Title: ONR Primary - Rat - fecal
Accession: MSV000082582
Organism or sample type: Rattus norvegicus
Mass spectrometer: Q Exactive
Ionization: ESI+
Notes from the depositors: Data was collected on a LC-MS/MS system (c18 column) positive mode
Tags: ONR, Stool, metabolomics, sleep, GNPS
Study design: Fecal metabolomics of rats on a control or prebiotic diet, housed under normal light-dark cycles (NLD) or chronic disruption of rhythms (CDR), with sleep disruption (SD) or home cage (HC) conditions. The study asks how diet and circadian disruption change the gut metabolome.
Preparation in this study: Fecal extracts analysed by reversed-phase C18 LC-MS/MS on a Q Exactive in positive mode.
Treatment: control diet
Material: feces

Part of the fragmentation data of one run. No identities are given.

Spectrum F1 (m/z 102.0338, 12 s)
97.0078 10
84.9599 100
74.0604 6
71.9522 16
56.9653 23

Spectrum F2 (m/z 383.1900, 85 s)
383.1898 100
246.5887 7
207.1496 14
129.5866 7
118.7408 6
104.3892 6
87.3956 7
84.5577 8
84.3011 7
84.0809 16
51.1837 6

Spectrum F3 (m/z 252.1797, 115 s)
252.1793 100
177.1375 3
168.9030 3
151.1233 25
84.0812 3

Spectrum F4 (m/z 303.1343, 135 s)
303.1366 100
285.1236 4
257.1322 7
257.0930 6
185.1292 5
171.1132 4
144.1029 4
143.1182 4
132.0814 3
120.0812 4
116.0713 4
105.0375 4
101.0598 3
86.0968 21
84.0813 13
72.0813 7
70.0657 6
55.0549 3

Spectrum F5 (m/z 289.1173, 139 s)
289.1210 53
272.0922 38
248.9011 7
237.9076 9
226.0859 12
216.1026 100
210.0908 11
198.0916 12
189.1031 8
189.0739 12
188.0702 57
180.0809 27
175.1194 11
170.0961 73
140.0712 12
117.1570 8
101.0601 10
90.9769 13
86.0966 36
84.0808 14
72.0811 8
55.0547 9

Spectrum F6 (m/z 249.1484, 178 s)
249.1470 62
232.1410 9
231.1382 100
221.1542 21
203.1427 63
189.1276 87
185.1324 11
175.1488 7
165.0903 6
163.1120 9
161.1327 22
145.1010 25
143.0857 7
133.1014 6
131.0859 9
119.0859 12
107.0857 34
105.0699 22
95.0858 7
91.0542 5
84.9599 22
81.0700 7

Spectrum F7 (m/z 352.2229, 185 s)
352.2199 100
292.0987 7
234.2092 5
120.0807 6
116.0705 10
84.0809 7
70.0655 6
66.9317 5
50.0534 5

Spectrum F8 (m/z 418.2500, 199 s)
387.6666 46
259.1663 100
238.0377 43
203.9194 53
100.0760 84
86.0968 63
84.0812 57
81.0706 63
72.0812 75
70.0657 69

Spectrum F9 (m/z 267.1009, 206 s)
267.0991 100
249.0912 44
225.0917 40
221.0957 28
207.0816 8
183.1852 7
179.0860 8
141.0698 6
126.0051 7
107.0491 8

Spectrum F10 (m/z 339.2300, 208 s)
339.2282 100
239.1768 9
126.0913 22
88.9340 5
84.0809 8
57.9561 5
57.0030 5
53.0344 5

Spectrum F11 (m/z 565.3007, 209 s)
565.3030 26
440.2180 20
419.1023 4
386.8845 4
360.0267 5
344.1727 100
343.1656 87
302.3118 4
298.0265 4
152.0426 4
86.0967 4

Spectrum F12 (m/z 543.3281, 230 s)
543.3291 100
525.3121 7
467.3040 6
466.2986 64
448.2889 32
400.0046 6
353.3526 5
352.1795 5
239.1502 5
180.1024 7
123.0745 5
108.0480 6
107.9937 9
76.0222 5
61.0114 4
59.0498 4
